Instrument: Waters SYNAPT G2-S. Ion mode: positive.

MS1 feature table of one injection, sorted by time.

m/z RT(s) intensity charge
71.048 7 4.5e2 -
1095.311 9 7.3e2 -
1024.285 9 8.0e2 -
521.978 9 4.9e2 -
1054.291 10 4.5e2 -
1171.330 10 5.7e2 -
539.146 10 3.8e2 -
1173.312 10 4.1e2 -
836.213 11 4.5e2 1
1170.303 11 6.1e2 -
1097.281 11 4.9e2 -
801.240 11 5.4e2 -
160.043 12 6.4e2 -
680.978 12 4.1e2 -
230.243 12 3.8e2 -
252.032 12 7.7e2 -
129.034 12 5.6e2 -
413.969 12 4.6e2 -
910.245 12 4.2e2 -
710.192 12 3.8e2 -
800.240 13 5.4e2 -
800.221 13 4.6e2 -
688.195 13 3.7e2 -
415.030 15 4.2e2 -
877.242 18 5.2e2 -
1025.289 18 5.0e2 -
1057.280 18 6.6e2 -
875.230 18 4.3e2 -
104.999 19 3.8e2 -
519.129 19 5.7e2 -
279.131 19 4.2e2 -
984.252 19 5.7e2 -
503.096 19 4.7e2 -
983.262 20 5.7e2 -
802.235 20 3.9e2 -
519.975 20 8.3e2 -
308.985 22 4.1e2 -
1132.277 22 3.9e2 -
1098.295 22 6.6e2 -
802.226 22 4.7e2 -
